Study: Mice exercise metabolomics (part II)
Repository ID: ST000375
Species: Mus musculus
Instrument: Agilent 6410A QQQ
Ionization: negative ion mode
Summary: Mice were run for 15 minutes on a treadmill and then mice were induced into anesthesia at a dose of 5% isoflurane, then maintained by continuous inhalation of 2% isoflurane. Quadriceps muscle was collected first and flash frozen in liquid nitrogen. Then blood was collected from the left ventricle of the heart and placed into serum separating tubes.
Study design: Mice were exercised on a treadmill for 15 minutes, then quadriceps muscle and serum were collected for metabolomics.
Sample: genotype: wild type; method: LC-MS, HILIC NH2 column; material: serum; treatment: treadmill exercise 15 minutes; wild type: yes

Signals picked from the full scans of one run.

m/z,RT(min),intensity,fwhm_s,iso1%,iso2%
850.568,1.69,1.3e4,5,59,43
862.560,1.69,1.1e4,5,51,-
848.585,1.69,7.2e3,5,51,-
846.600,1.69,6.9e3,4,44,-
878.590,1.69,5.7e3,5,61,41
826.555,1.69,4.5e3,6,52,49
817.566,1.70,2.6e4,5,-,-
792.555,1.70,2.4e4,5,42,-
819.586,1.70,2.4e4,4,-,-
790.551,1.70,2.1e4,5,45,-
820.576,1.70,1.6e4,5,-,-
838.548,1.70,9.8e3,5,-,-
836.545,1.70,7.8e3,6,53,-
804.569,1.70,4.5e3,4,58,35
530.303,1.75,8.6e3,10,29,35
602.309,1.75,8.1e3,12,36,61
554.344,1.75,8.0e3,12,35,-
556.325,1.75,7.9e3,10,31,53
626.347,1.75,6.4e3,15,39,-
628.333,1.75,6.0e3,11,37,25
175.046,1.77,2.0e4,9,13,-
247.044,1.82,1.0e4,9,15,41
966.001,1.85,8.2e3,24,-,-
766.534,1.89,7.1e3,15,56,-
762.519,1.89,6.2e3,5,-,-
372.303,1.89,6.2e3,13,-,-
871.586,1.89,5.2e3,4,-,-
746.508,1.89,5.2e3,13,-,-
765.557,1.89,4.7e3,13,-,-
435.287,1.94,4.3e3,17,-,-
790.556,1.95,2.7e4,13,56,-
862.563,1.95,9.4e3,13,50,-
878.591,1.95,8.0e3,12,52,-
764.543,1.95,6.3e3,12,-,-
826.559,1.95,5.1e3,11,-,-
864.577,1.97,3.0e5,12,52,42
840.561,1.97,1.1e5,12,50,-
818.586,1.97,7.6e4,11,46,29
892.607,1.97,6.3e4,12,55,39
600.513,1.97,6.2e4,15,39,40
816.569,1.97,5.4e4,12,51,-
844.591,1.97,2.5e4,12,50,-
890.588,1.97,1.8e4,13,51,-
850.568,1.97,1.6e4,12,55,40
789.609,1.97,1.3e4,10,-,-
396.348,1.97,1.2e4,14,30,-
846.614,1.97,1.2e4,11,-,-
888.577,1.97,1.2e4,12,57,-
417.322,1.97,8.9e3,18,26,-
848.594,1.97,8.5e3,12,50,-
768.534,1.97,5.2e3,16,47,-
761.580,1.97,5.0e3,12,-,-
788.537,1.97,4.8e3,15,-,-
723.518,1.97,4.7e3,14,56,-
622.542,1.97,4.4e3,16,57,-
624.558,1.99,6.2e4,15,48,12
792.565,1.99,3.2e4,12,46,57
59.015,1.99,2.5e4,18,3,-
255.233,1.99,1.9e4,16,-,-
653.534,1.99,1.9e4,10,45,28
699.518,1.99,1.8e4,13,48,-
281.249,1.99,1.3e4,13,-,-
727.552,1.99,1.2e4,11,52,-
703.548,1.99,1.2e4,11,-,-
725.535,1.99,1.0e4,13,54,-
677.532,1.99,1.0e4,13,48,-
701.531,1.99,9.3e3,12,47,-
804.570,1.99,7.4e3,14,53,-
871.651,1.99,6.6e3,5,-,-
675.510,1.99,6.5e3,13,42,-
309.223,1.99,6.4e3,12,26,-
680.580,1.99,6.2e3,12,-,-
279.233,1.99,6.2e3,13,23,-
681.570,1.99,6.1e3,11,-,-
708.649,1.99,6.0e3,13,45,-
847.628,1.99,6.0e3,9,-,-
704.566,1.99,5.6e3,14,-,-
814.552,1.99,5.4e3,12,50,-
610.542,1.99,4.7e3,15,44,19
705.568,1.99,4.5e3,8,-,-
596.527,1.99,4.3e3,15,41,-
564.536,2.00,3.4e4,12,39,11
679.549,2.00,1.2e4,11,-,-
706.635,2.00,1.1e4,13,54,-
682.589,2.00,1.1e4,13,60,-
627.523,2.00,1.1e4,11,50,-
836.546,2.00,1.1e4,15,53,87
389.291,2.00,1.0e4,19,-,-
651.520,2.00,9.3e3,12,43,-
880.578,2.00,8.3e3,10,52,-
684.596,2.00,7.6e3,14,-,-
826.675,2.00,7.5e3,11,56,32
804.574,2.00,6.8e3,7,57,51
646.614,2.00,5.9e3,12,48,-
798.644,2.00,4.8e3,11,52,39
413.293,2.00,4.6e3,21,26,-
652.535,2.00,4.1e3,9,-,-
336.328,2.02,8.8e4,14,23,4
461.291,2.02,9.7e3,20,29,30
283.264,2.02,9.3e3,16,22,-
415.306,2.02,8.4e3,20,28,-
327.233,2.02,4.7e3,11,30,-
656.567,2.02,4.1e3,15,-,-
445.189,2.05,4.3e3,28,31,-
818.552,2.39,5.0e3,7,-,-
955.972,2.42,6.0e4,18,19,33
119.036,2.44,5.3e3,19,11,-
996.011,2.45,1.1e4,25,27,5
978.978,2.45,7.8e3,24,-,-
235.182,2.47,6.6e3,6,-,-
864.578,2.50,1.8e5,5,53,-
816.565,2.50,4.5e4,5,46,-
554.345,2.50,3.5e4,6,27,-
804.560,2.50,3.1e4,7,49,28
892.608,2.50,3.1e4,5,58,32
626.347,2.50,2.7e4,5,38,-
867.581,2.50,2.6e4,5,-,-
602.317,2.50,1.4e4,4,36,52
556.323,2.50,1.2e4,6,32,-
530.301,2.50,1.2e4,6,32,38
121.041,2.50,1.2e4,31,-,-
582.374,2.50,9.9e3,5,36,-
890.590,2.50,9.6e3,5,53,-
850.570,2.50,8.7e3,5,-,-
826.676,2.50,8.2e3,5,45,-
795.559,2.50,8.2e3,11,67,31
862.551,2.50,8.0e3,7,63,-
580.352,2.50,7.5e3,5,-,-
888.577,2.50,7.0e3,5,57,-
480.309,2.50,4.5e3,5,29,-
852.570,2.50,4.3e3,4,-,-
264.161,2.52,8.0e3,5,20,-
871.688,2.52,6.4e3,6,-,-
838.540,2.54,4.5e4,7,46,-
834.517,2.54,1.2e4,6,65,-
862.641,2.54,6.3e3,9,53,-
834.611,2.54,5.8e3,10,58,-
836.526,2.55,6.2e4,6,52,-
810.509,2.55,1.4e4,7,53,-
814.540,2.55,8.5e3,10,54,-
790.541,2.57,1.8e6,8,50,17
788.525,2.57,3.6e5,7,47,-
774.545,2.57,3.0e5,8,46,33
786.509,2.57,1.9e5,7,49,-
772.529,2.57,1.7e5,7,49,-
770.518,2.57,2.1e4,6,53,-
812.525,2.57,1.3e4,7,50,-
327.233,2.57,1.1e4,7,23,-
808.502,2.57,5.3e3,5,62,-
720.499,2.57,4.1e3,8,63,-
762.510,2.59,8.5e5,6,46,22
746.515,2.59,6.0e5,6,46,28
766.540,2.59,1.7e5,8,43,16
722.513,2.59,3.1e4,7,48,-
784.493,2.59,1.0e4,6,52,-
734.485,2.59,6.0e3,7,52,-
806.557,2.59,5.4e3,4,42,-
738.509,2.60,4.3e4,6,46,-
742.539,2.60,4.2e4,8,43,30
726.544,2.60,2.8e4,9,45,-
700.528,2.60,1.9e4,9,45,25
740.521,2.60,1.8e4,7,40,-
728.557,2.60,1.6e4,10,41,18
714.511,2.60,1.6e4,8,44,-
698.512,2.60,6.7e3,7,45,-
716.523,2.62,1.2e4,8,42,26
789.613,2.80,6.7e3,10,-,-
737.592,2.82,1.0e4,11,-,-
865.525,2.82,6.3e3,4,-,-
764.600,2.82,5.8e3,9,-,-
738.586,2.84,5.5e3,10,-,-
825.602,2.85,1.0e4,7,59,27
819.532,2.87,7.6e3,4,55,-
779.601,2.87,6.1e3,12,58,30
253.093,2.89,8.3e3,33,-,-
193.071,2.92,8.0e3,34,-,-
464.314,2.92,4.7e3,8,-,-
207.070,2.94,1.3e4,328,-,-
783.558,2.94,6.8e3,8,56,33
462.299,2.95,5.7e3,8,32,-
480.310,2.97,3.2e4,8,27,6
524.279,2.99,1.1e5,8,28,11
821.540,2.99,9.0e3,12,54,-
436.284,2.99,8.3e3,8,-,-
473.283,2.99,5.1e3,7,34,-
582.238,2.99,4.4e3,7,29,47
888.623,3.00,1.2e4,9,55,-
890.637,3.00,9.4e3,10,49,30
478.294,3.02,9.7e3,8,28,-
500.279,3.02,9.6e3,8,29,15
421.227,3.05,1.8e5,7,21,8
775.547,3.05,1.8e4,11,-,-
465.306,3.05,8.1e3,7,-,-
476.279,3.05,6.3e3,9,29,-
795.527,3.05,4.8e3,8,-,-
773.534,3.07,3.8e4,10,-,-
452.279,3.07,1.6e4,10,23,5
771.518,3.07,1.2e4,11,-,-
769.504,3.07,5.7e3,8,53,-
243.063,3.09,1.9e4,30,15,-
747.519,3.10,2.7e5,9,43,13
761.536,3.10,4.5e3,11,-,-
745.503,3.12,3.8e4,10,-,-
805.480,3.12,4.7e3,9,-,-
721.502,3.15,1.8e4,9,43,14
293.180,3.17,1.4e4,8,16,7
719.487,3.17,7.6e3,10,49,-
279.040,3.22,3.3e4,30,13,34
339.200,3.25,4.0e4,9,22,8
367.357,3.29,5.8e3,11,28,-
265.148,3.32,2.2e4,9,15,6
248.973,3.32,7.0e3,49,-,-
325.184,3.34,3.1e5,10,20,7
569.254,3.34,1.3e4,10,31,12
383.143,3.35,4.2e3,10,21,-
183.012,3.39,9.6e3,15,19,-
555.238,3.39,8.2e3,11,40,-
339.326,3.40,4.9e3,13,30,-
311.169,3.44,3.2e5,10,19,6
217.032,3.44,1.7e4,62,-,-
215.033,3.45,4.7e4,61,-,-
239.069,3.49,5.9e3,9,16,-
337.312,3.52,8.3e3,11,23,-
297.153,3.54,8.3e4,11,20,8
499.364,3.59,1.2e4,13,32,-
297.279,3.59,6.5e3,12,-,-
355.266,3.59,5.3e3,11,24,-
309.280,3.64,3.6e4,13,22,-
331.264,3.65,2.9e4,12,23,-
363.210,3.67,1.1e4,14,24,-
332.267,3.69,5.9e3,15,-,-
327.234,3.70,3.2e5,14,24,-
909.552,3.70,2.0e5,18,52,-
911.565,3.70,9.6e4,17,44,18
365.217,3.70,5.6e3,16,29,-
329.249,3.72,1.1e5,16,23,-
907.535,3.74,9.4e3,19,51,-
885.553,3.75,8.5e5,16,50,25
307.264,3.75,1.7e4,15,-,-
283.265,3.77,4.2e5,15,19,2
295.265,3.77,4.6e3,17,-,-
943.509,3.80,4.5e3,38,62,58
883.535,3.82,4.7e4,16,51,-
305.248,3.82,3.9e4,14,21,-
871.537,3.82,4.2e3,17,55,-
303.234,3.84,2.1e5,11,21,-
881.519,3.84,1.8e4,15,55,-
281.250,3.87,7.6e5,12,19,-
269.249,3.87,2.6e4,12,19,-
317.226,3.87,4.3e3,11,-,-
861.550,3.89,4.9e4,12,47,29
301.218,3.90,5.0e4,11,23,-
857.519,3.90,2.8e4,12,51,-
859.533,3.90,1.7e4,12,44,-
837.550,3.92,4.9e4,12,45,12
89.025,3.92,5.9e3,37,-,-
279.234,3.94,4.9e5,12,19,-
835.535,3.94,4.8e4,12,49,-
181.072,3.94,4.1e3,57,11,-
833.519,3.95,2.1e4,12,50,-
179.057,3.95,8.2e3,32,-,-
267.234,3.97,1.3e4,12,20,-
351.221,3.97,7.0e3,12,23,-
435.297,3.97,4.7e3,12,25,-
255.234,3.99,1.2e6,13,17,2
131.090,3.99,5.6e3,15,-,-
807.503,4.00,5.1e3,14,40,-
277.218,4.02,2.5e4,14,20,-
809.519,4.02,1.4e4,13,45,15
253.218,4.07,8.6e4,16,18,-
89.030,4.07,4.7e3,6,-,-
310.127,4.10,2.3e4,21,-,-
241.218,4.14,2.4e4,16,17,-
297.244,4.14,1.4e4,19,-,-
367.106,4.17,2.3e4,20,18,-
366.109,4.17,5.6e3,20,-,-
251.202,4.19,4.6e3,18,21,-
157.037,4.24,5.9e3,35,-,-
227.202,4.29,4.5e4,17,16,-
239.129,4.32,6.2e3,17,16,-
509.288,4.35,5.0e3,19,-,-
166.038,4.44,1.0e4,61,-,-
213.186,4.47,5.5e3,20,-,-
269.214,4.47,4.7e3,20,-,-
89.044,4.67,7.2e3,52,-,-
112.052,4.69,6.9e3,62,-,-
261.132,4.70,5.9e3,46,12,-
299.092,4.70,4.4e3,62,18,-
199.171,4.72,7.7e3,24,18,-
690.317,4.72,5.4e3,41,-,-
130.063,4.74,2.1e5,58,-,-
283.114,4.74,1.5e4,64,14,-
88.041,4.75,1.7e5,60,-,-
131.066,4.79,1.3e4,57,-,-
472.178,4.85,1.3e4,55,20,9
897.316,4.97,4.1e3,70,-,-
116.072,4.99,1.6e4,42,-,-
895.318,5.02,4.8e3,71,-,-
291.167,5.04,5.6e3,34,-,-
188.021,5.07,6.2e3,91,-,-
196.075,5.15,4.1e3,43,11,33
179.056,5.17,1.1e4,46,-,-
293.176,5.19,1.9e4,22,17,-
164.072,5.22,3.1e4,28,11,-
114.057,5.24,1.2e4,37,-,-
146.083,5.25,5.7e3,43,-,-
203.083,5.32,1.5e4,21,13,-
171.140,5.42,7.1e3,29,16,-
292.073,5.49,5.0e3,38,13,-
148.045,5.52,1.1e4,37,-,-
379.085,5.55,2.1e4,51,-,-
242.081,5.55,5.2e3,36,-,-
377.086,5.60,5.6e4,51,15,-
139.008,5.62,1.6e4,19,7,-
872.639,5.74,7.0e3,28,55,18
249.038,5.77,4.9e3,46,-,-
882.528,5.85,1.2e4,22,48,29
848.545,5.85,7.9e3,23,54,25
878.499,5.85,4.3e3,21,60,-
157.124,5.87,4.1e4,22,11,2
135.032,5.90,3.7e4,35,-,-
844.607,5.90,4.8e3,26,53,22
880.513,5.92,1.6e4,21,58,-
854.498,5.97,4.4e3,26,-,-
818.536,5.99,4.8e3,22,52,-
839.562,6.04,7.1e3,24,34,-
856.512,6.07,4.9e3,29,51,-
834.531,6.09,5.3e5,23,52,24
892.488,6.09,5.3e3,28,54,-
810.529,6.24,4.6e4,14,50,-
832.513,6.24,1.9e4,15,52,-
820.515,6.25,7.6e3,14,52,-
830.498,6.27,9.6e3,13,46,-
812.544,6.29,2.8e4,13,42,24
130.054,6.29,2.2e4,37,-,-
791.520,6.32,4.7e3,7,47,16
599.320,6.35,2.0e4,14,32,7
806.498,6.37,7.2e4,13,49,27
143.108,6.37,1.2e4,12,11,-
643.289,6.37,5.2e3,14,36,-
788.545,6.42,1.4e5,14,46,13
786.530,6.47,5.7e4,13,48,-
619.289,6.49,2.6e4,13,35,15
782.498,6.50,4.7e3,13,53,-
848.545,6.54,2.3e4,13,55,21
201.114,6.54,4.6e3,10,13,-
784.512,6.54,4.4e3,13,55,-
171.103,6.55,4.6e3,12,13,-
329.191,6.62,1.9e4,10,20,7
760.513,6.64,1.1e4,12,47,-
243.045,6.64,7.6e3,11,-,-
824.544,6.64,5.2e3,13,60,22
247.042,6.79,1.4e4,31,-,-
129.094,6.82,8.7e3,10,-,-
145.090,6.84,6.8e3,10,-,-
175.095,6.84,4.6e3,8,-,-
145.088,6.85,6.7e3,8,-,-
61.990,6.97,4.8e3,10,-,-
149.986,7.10,5.2e3,8,-,-
182.013,7.12,4.9e4,9,5,7
321.097,7.12,9.3e3,9,18,11
268.077,7.17,8.5e3,45,-,-
305.049,7.19,4.3e3,50,-,-
175.044,7.20,1.7e4,319,-,-
303.051,7.20,1.2e4,47,-,-
173.095,7.20,6.0e3,26,-,-
267.074,7.22,5.9e4,49,-,-
115.077,7.25,1.0e4,10,10,-
139.985,7.30,5.5e3,21,-,-
483.116,7.45,4.9e3,42,-,-
171.103,7.47,5.2e3,13,-,-
278.152,7.49,4.5e3,12,18,-
242.175,7.50,3.5e4,13,17,2
180.066,7.55,6.4e4,25,11,-
539.138,7.59,1.6e4,79,23,38
247.041,7.67,1.9e4,46,14,-
261.057,7.67,4.3e3,54,-,-
181.967,7.77,4.3e3,14,-,-
271.004,7.87,2.4e4,19,10,12
286.978,7.89,5.5e3,20,12,21
521.033,7.92,1.2e4,20,16,23
629.179,7.92,4.4e3,27,-,-
771.063,7.94,9.6e3,22,-,-
628.176,7.97,1.6e4,52,-,-
896.077,7.97,8.5e3,52,-,-
980.016,7.99,5.4e4,327,22,-
1146.107,8.05,4.5e3,46,38,-
771.479,8.07,1.5e4,22,100,-
117.056,8.10,7.7e3,12,-,-
955.972,8.15,1.9e4,344,-,-
957.970,8.15,6.3e3,341,25,-
996.011,8.15,4.5e3,115,-,-
772.484,8.17,1.2e4,22,64,-
773.490,8.19,4.8e3,21,49,-
1002.110,8.20,9.4e3,28,-,-
127.008,8.20,4.4e3,28,-,-
250.024,8.22,1.7e4,31,-,-
759.477,8.22,4.1e3,20,70,-
875.097,8.24,4.9e4,30,-,-
251.019,8.24,2.5e4,31,8,4
